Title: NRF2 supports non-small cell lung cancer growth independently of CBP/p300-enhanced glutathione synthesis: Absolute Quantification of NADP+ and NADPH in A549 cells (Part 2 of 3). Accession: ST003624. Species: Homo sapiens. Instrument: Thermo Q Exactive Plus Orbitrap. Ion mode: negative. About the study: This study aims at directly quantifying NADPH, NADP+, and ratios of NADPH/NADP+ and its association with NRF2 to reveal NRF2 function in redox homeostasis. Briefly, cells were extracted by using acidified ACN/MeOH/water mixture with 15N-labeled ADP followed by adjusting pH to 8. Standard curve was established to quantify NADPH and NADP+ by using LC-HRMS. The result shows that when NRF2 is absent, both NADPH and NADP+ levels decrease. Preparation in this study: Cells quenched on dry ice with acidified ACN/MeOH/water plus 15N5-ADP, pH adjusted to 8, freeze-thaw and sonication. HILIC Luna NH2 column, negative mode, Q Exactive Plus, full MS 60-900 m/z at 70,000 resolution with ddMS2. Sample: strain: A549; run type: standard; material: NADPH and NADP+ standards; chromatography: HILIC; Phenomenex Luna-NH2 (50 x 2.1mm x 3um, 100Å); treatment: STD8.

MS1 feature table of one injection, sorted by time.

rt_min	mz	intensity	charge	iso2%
1.67	434.981	3.2e4	-	-
1.67	215.995	2.9e4	-	-
1.67	322.968	2.8e4	-	-
1.68	558.960	3.0e4	-	-
1.68	99.007	4.8e5	-	-
1.68	216.973	6.1e4	-	-
1.68	154.942	5.6e4	-	-
1.68	172.068	4.1e4	-	-
1.68	141.002	3.3e4	-	-
1.69	76.970	2.9e5	-	-
1.69	150.003	4.1e4	-	-
1.69	199.107	2.6e4	-	-
1.69	248.978	5.6e4	-	-
1.69	310.956	3.4e4	-	-
1.70	248.080	3.1e4	-	-
1.70	802.952	2.7e4	-	-
1.70	155.002	1.9e5	-	-
1.70	174.985	4.4e4	-	-
1.70	365.032	3.1e4	-	-
1.70	239.060	2.8e4	-	-
1.70	574.994	2.7e4	-	-
1.71	135.971	1.0e6	-	-
1.71	155.947	7.7e5	-	-
1.71	662.103	2.6e5	1	-
1.71	644.963	1.1e5	-	-
1.71	568.977	1.0e5	-	-
1.71	94.981	9.3e5	-	-
1.71	73.030	4.6e5	-	-
1.71	486.974	1.0e5	-	-
1.71	540.054	5.9e4	-	-
1.71	223.029	3.1e4	-	-
1.72	101.061	2.8e4	-	-
1.72	253.075	2.8e4	-	-
1.72	459.001	2.6e4	-	-
1.73	132.982	1.1e6	-	-
1.73	154.954	4.9e4	-	-
1.73	209.155	3.0e4	-	-
1.73	215.994	2.7e4	-	-
1.74	650.981	5.2e4	-	-
1.74	435.276	3.6e4	-	-
1.74	203.000	3.3e4	-	-
1.74	96.978	3.3e4	-	-
1.74	192.911	3.2e4	-	-
1.74	210.977	2.9e4	-	-
1.74	164.003	7.1e4	-	-
1.74	216.973	4.2e4	-	-
1.74	556.943	3.2e4	-	-
1.74	254.167	3.1e4	-	-
1.75	141.026	7.8e4	-	-
1.75	396.983	3.0e4	-	-
1.75	494.302	3.8e4	-	-
1.75	274.060	2.9e4	-	-
1.76	250.145	3.7e4	-	-
1.76	75.009	3.5e4	-	-
1.76	286.995	3.2e4	-	-
1.76	483.297	3.0e4	-	-
1.76	220.960	3.0e4	-	-
1.76	191.035	3.0e4	-	-
1.76	234.928	3.0e4	-	-
1.76	744.106	2.6e4	-	-
1.76	141.012	3.6e5	-	-
1.76	367.997	3.2e4	-	-
1.77	126.997	4.8e4	-	-
1.77	525.344	2.8e4	-	-
1.77	175.047	2.7e4	-	-
1.77	209.045	3.2e4	-	-
1.78	149.011	4.0e4	-	-
1.78	172.110	4.0e4	-	-
1.78	149.046	3.4e4	-	-
1.78	236.166	3.1e4	-	-
1.78	219.175	2.6e4	-	-
1.78	194.956	2.6e4	-	-
1.78	135.971	1.0e6	-	-
1.78	76.970	3.2e5	-	-
1.78	155.002	2.1e5	-	-
1.78	154.954	4.8e4	-	-
1.79	112.986	4.0e5	-	-
1.79	157.124	1.1e5	-	-
1.79	603.962	3.6e4	-	-
1.79	225.024	3.3e4	-	-
1.79	216.914	2.8e4	-	-
1.79	362.982	2.7e4	-	-
1.79	137.987	2.6e4	-	-
1.79	175.954	2.6e4	-	-
1.79	217.031	4.1e4	-	-
1.79	160.912	2.9e4	-	-
1.80	132.982	1.1e6	-	-
1.80	155.947	8.2e5	-	-
1.80	126.997	4.7e4	-	-
1.80	204.026	2.6e4	-	-
1.81	172.081	3.0e5	-	-
1.81	216.970	6.4e4	-	-
1.81	387.026	5.6e4	-	-
1.81	449.291	4.4e4	-	-
1.81	172.065	3.9e4	-	-
1.81	202.973	3.8e4	-	-
1.81	221.155	3.3e4	-	-
1.81	115.004	2.7e4	-	-
1.81	73.030	4.7e5	-	-
1.81	76.970	3.3e5	-	-
1.81	523.328	6.6e4	-	-
1.81	235.083	4.4e4	-	-
1.81	98.972	3.6e4	-	-
1.82	208.065	4.8e4	-	-
1.82	802.953	4.2e4	-	-
1.82	459.000	3.2e4	-	-
1.82	66.011	3.2e4	-	-
1.82	385.002	3.0e4	-	-
1.82	93.035	2.7e4	-	-
1.82	396.983	2.7e4	-	-
1.83	83.025	3.1e5	-	-
1.83	172.105	3.9e4	-	-
1.83	498.315	3.3e4	-	-
1.83	284.030	2.8e4	-	-
1.83	492.964	2.8e4	-	-
1.83	172.072	4.1e4	-	-
1.83	171.139	3.8e4	-	-
1.83	207.030	3.6e4	-	-
1.83	204.026	2.8e4	-	-
1.83	216.935	2.7e4	-	-
1.83	149.061	2.7e4	-	-
1.84	124.002	1.9e5	-	-
1.84	202.979	1.0e5	-	-
1.84	365.032	5.0e4	-	-
1.84	261.186	3.8e4	-	-
1.84	84.951	3.4e4	-	-
1.84	546.020	3.0e4	-	-
1.84	205.983	2.7e4	-	-
1.84	240.151	3.9e4	-	-
1.85	174.985	5.2e4	-	-
1.86	132.982	1.3e6	-	-
1.86	135.971	9.0e5	-	-
1.86	155.947	8.2e5	-	-
1.86	239.060	3.1e4	-	-
1.86	71.042	3.1e4	-	-
1.86	217.052	2.6e4	-	-
1.86	94.981	9.3e5	-	-
1.86	217.034	6.1e4	-	-
1.86	216.971	5.5e4	-	-
1.86	572.975	3.0e4	-	-
1.86	249.970	2.9e4	-	-
1.86	109.041	2.8e4	-	-
1.87	68.996	1.8e5	-	-
1.87	662.907	3.6e4	-	-
1.87	151.041	2.6e4	-	-
1.87	126.997	4.9e4	-	-
1.87	143.072	3.9e4	-	-
1.88	209.045	2.6e4	-	-
1.88	138.934	2.6e4	-	-
1.89	236.105	3.8e4	-	-
1.89	435.276	3.5e4	-	-
1.89	191.035	3.1e4	-	-
1.89	132.982	1.3e6	-	-
1.89	158.989	4.7e4	-	-
1.89	115.031	3.1e4	-	-
1.89	192.911	2.8e4	-	-
1.90	141.012	3.6e5	-	-
1.90	150.002	4.4e4	-	-
1.90	94.981	9.0e5	-	-
1.90	76.970	3.4e5	-	-
1.90	174.985	5.3e4	-	-
1.90	480.957	4.0e4	-	-
1.90	234.928	3.4e4	-	-
1.91	172.081	3.0e5	-	-
1.91	165.056	4.1e4	-	-
1.91	172.950	3.9e4	-	-
1.91	216.934	3.6e4	-	-
1.91	171.139	3.1e4	-	-
1.91	241.217	2.7e4	-	-
1.91	172.994	2.6e4	-	-
1.91	73.030	5.0e5	-	-
1.91	115.040	1.4e5	-	-
1.91	537.344	4.7e4	-	-
1.91	157.087	3.5e4	-	-
1.91	149.046	2.6e4	-	-
1.92	135.971	1.0e6	-	-
1.92	155.947	8.5e5	-	-
1.92	141.012	3.7e5	-	-
1.92	382.013	1.3e5	-	-
1.92	202.979	1.0e5	-	-
1.92	216.980	9.1e4	-	-
1.92	157.944	4.4e4	-	-
1.92	287.151	3.1e4	-	-
1.92	554.371	3.1e4	-	-
1.92	209.154	2.6e4	-	-
1.92	132.996	3.3e4	-	-
1.92	65.016	3.1e4	-	-
1.92	225.997	2.7e4	-	-
1.93	155.002	2.4e5	-	-
1.93	154.954	5.4e4	-	-
1.93	603.962	4.5e4	-	-
1.93	216.142	4.3e4	-	-
1.93	527.323	3.5e4	-	-
1.93	174.059	3.5e4	-	-
1.93	62.986	2.7e4	-	-
1.93	216.900	2.7e4	-	-
1.93	189.008	8.3e4	-	-
1.93	160.008	2.6e4	-	-
1.94	94.981	9.4e5	-	-
1.94	91.030	6.7e4	-	-
1.94	216.973	6.0e4	-	-
1.94	288.984	4.3e4	-	-
1.94	622.005	4.0e4	-	-
1.94	416.980	4.0e4	-	-
1.94	118.030	3.8e4	-	-
1.94	427.018	3.5e4	-	-
1.94	574.968	3.4e4	-	-
1.94	297.243	3.4e4	-	-
1.94	137.025	3.4e4	-	-
1.94	218.993	2.7e4	-	-
1.94	126.997	4.5e4	-	-
1.94	714.933	3.6e4	-	-
1.94	265.148	2.6e4	-	-
1.95	141.029	4.4e4	-	-
1.95	559.952	4.0e4	-	-
1.95	172.103	3.5e4	-	-
1.96	76.970	3.2e5	-	-
1.96	93.035	3.2e4	-	-
1.96	293.892	3.3e4	-	-
1.96	242.176	3.1e4	-	-
1.96	98.025	2.7e4	-	-
1.97	364.969	6.8e4	-	-
1.97	216.915	3.6e4	-	-
1.97	71.041	3.5e4	-	-
1.97	612.934	3.5e4	-	-
1.97	205.983	3.2e4	-	-
1.97	84.951	3.0e4	-	-
1.97	404.970	2.9e4	-	-
1.97	192.965	2.9e4	-	-
1.97	706.935	2.7e4	-	-
1.97	204.026	2.7e4	-	-
1.98	132.982	1.4e6	1	-
1.98	135.971	8.6e5	-	-
1.98	524.983	1.3e5	-	-
1.98	443.983	5.3e4	-	-
1.98	630.948	3.7e4	-	-
1.98	221.002	2.8e4	-	-
1.98	173.046	2.7e4	-	-
1.98	155.947	8.6e5	-	-
1.98	460.989	5.9e4	-	-
1.98	217.033	5.0e4	-	-
1.98	141.006	4.8e4	-	-
1.98	525.344	3.4e4	-	-
1.98	574.969	3.2e4	-	-
1.98	554.370	2.7e4	-	-
1.98	703.004	2.7e4	-	-
1.98	285.047	2.7e4	-	-
1.99	202.973	2.7e4	-	-
1.99	174.985	6.0e4	-	-
1.99	126.997	4.0e4	-	-
1.99	286.995	2.8e4	-	-
2.00	300.010	5.0e5	-	-
2.00	157.054	5.4e4	-	-
2.00	149.011	3.5e4	-	-
2.00	158.064	2.6e4	-	-
2.00	332.982	2.0e5	-	-
2.00	302.999	1.4e5	-	-
2.00	176.997	1.0e5	-	-
2.00	154.954	5.7e4	-	-
2.00	300.965	3.1e4	-	-
2.00	156.977	2.7e4	-	-
2.01	132.982	1.5e6	-	-
2.01	217.014	7.6e5	-	-
2.01	442.980	3.3e5	-	-
2.01	457.999	1.6e5	-	-
2.01	600.970	6.4e4	-	-
2.01	269.013	6.2e4	-	-
2.01	215.995	4.7e4	-	-
2.01	103.040	4.2e4	-	-
2.01	94.030	3.4e4	-	-
2.01	382.982	2.8e4	-	-
2.01	532.982	3.1e5	-	-
2.01	217.017	3.1e5	-	-
2.01	154.943	6.3e4	-	-
2.01	223.001	4.4e4	-	-
2.01	641.955	3.7e4	-	-
2.01	210.977	3.7e4	-	-
2.01	88.041	3.6e4	-	-
2.01	600.951	3.5e4	-	-
2.02	73.030	4.6e5	-	-
2.02	538.999	3.6e5	-	-
2.02	621.002	1.6e5	-	-
2.02	204.983	1.1e5	-	-
2.02	202.978	1.0e5	-	-
2.02	173.013	4.7e4	-	-
2.02	102.056	4.2e4	-	-
2.02	379.989	4.1e4	-	-
2.02	203.000	4.0e4	-	-
2.02	157.087	3.4e4	-	-
2.02	225.024	3.4e4	-	-
2.02	159.066	3.2e4	-	-
2.02	194.955	2.7e4	-	-
2.02	141.012	3.9e5	-	-
2.02	217.995	6.0e4	-	-
2.02	172.950	3.9e4	-	-
2.02	207.030	3.4e4	-	-
2.02	84.951	3.0e4	-	-
2.02	427.002	2.7e4	-	-
2.02	198.954	2.6e4	-	-
2.03	83.025	3.3e5	-	-
2.03	76.970	3.0e5	-	-
2.03	301.011	1.1e5	-	-
2.03	126.997	4.5e4	-	-
2.03	172.104	3.7e4	-	-
2.03	199.108	3.6e4	-	-
2.03	87.045	3.2e4	-	-
2.03	542.992	3.0e4	-	-
2.03	182.983	2.7e4	-	-
2.03	381.009	9.8e5	-	-
2.03	414.985	1.7e5	1	-
2.03	638.946	9.3e4	-	-
2.03	293.945	3.5e4	-	-
2.03	367.997	3.1e4	-	-
2.04	135.971	8.0e5	-	-
2.04	202.980	9.3e4	-	-
2.04	518.966	8.9e4	-	-
2.04	459.001	4.0e4	-	-
2.04	172.066	3.1e4	-	-
2.04	360.977	1.4e6	1	-
2.04	155.947	9.3e5	-	-
2.04	216.994	7.2e5	-	-
2.04	344.999	8.7e4	-	-
2.04	533.986	6.3e4	-	-
2.04	209.934	5.9e4	-	-
2.04	172.994	4.3e4	-	-
2.04	615.988	4.0e4	-	-
2.04	536.975	3.2e4	-	-
2.05	218.999	7.2e5	-	-
2.05	76.970	3.4e5	-	-
2.05	221.999	1.8e5	-	-
2.05	199.988	1.4e5	-	-
2.05	192.959	7.6e4	-	-
2.05	559.952	4.2e4	-	-
2.05	396.983	3.9e4	-	-
2.05	572.975	3.5e4	-	-
2.06	301.002	4.7e4	-	-
2.06	223.029	2.9e4	-	-
2.06	135.971	7.9e5	-	-
2.06	264.946	5.8e4	-	-
2.06	144.025	3.2e4	-	-
2.07	141.034	4.1e4	-	-
2.07	622.006	3.1e4	-	-
2.07	172.067	2.7e4	-	-
2.07	73.030	4.8e5	-	-
2.07	172.111	2.9e4	-	-
2.08	376.998	1.4e5	-	-
2.08	157.054	6.5e4	-	-
2.08	556.943	5.9e4	-	-
2.08	174.985	5.6e4	-	-
2.08	126.997	3.8e4	-	-
2.08	662.909	3.7e4	-	-
2.08	132.982	1.4e6	-	-
2.08	456.996	1.2e6	-	-
2.08	224.993	2.2e5	-	-
2.08	154.954	5.8e4	-	-
2.08	138.988	5.5e4	-	-
2.08	653.938	4.4e4	-	-
2.08	362.982	3.8e4	-	-
2.08	285.026	3.7e4	-	-
2.08	207.983	3.2e4	-	-
2.08	168.016	2.6e4	-	-
2.08	77.970	2.5e4	-	-
2.09	187.010	3.8e5	-	-
2.09	568.949	7.1e4	-	-
2.09	158.064	2.9e4	-	-
2.09	624.933	2.8e4	-	-
2.09	297.243	3.5e4	-	-
2.09	191.035	3.2e4	-	-
2.09	98.025	2.6e4	-	-
2.10	68.996	1.9e5	-	-
2.10	219.999	1.5e5	-	-
2.10	60.020	5.9e4	-	-
2.10	174.985	5.2e4	-	-
2.10	400.969	4.0e4	-	-
2.10	141.026	6.7e4	-	-
2.10	141.033	3.6e4	-	-
2.10	172.107	2.6e4	-	-
2.11	94.981	1.0e6	-	-
2.11	135.971	8.0e5	-	-
2.11	76.970	2.9e5	-	-
2.11	159.015	3.2e4	-	-
2.11	171.076	2.7e4	-	-
2.11	217.050	4.2e4	-	-
2.11	254.949	3.1e4	-	-
2.12	73.030	5.0e5	1	-
2.12	216.973	6.0e4	-	-
2.12	714.933	4.6e4	-	-
2.12	490.970	2.8e4	-	-
2.12	84.951	2.7e4	-	-
2.12	285.047	2.6e4	-	-
2.12	216.983	1.1e5	-	-
2.12	157.053	3.9e4	-	-
2.12	554.370	3.4e4	-	-
2.12	143.108	3.3e4	-	-
2.12	476.985	3.0e4	-	-
2.13	155.947	9.3e5	-	-
2.13	614.986	1.8e5	1	-
2.13	496.988	1.7e5	-	-
2.13	217.023	1.2e5	-	-
2.13	174.984	5.7e4	-	-
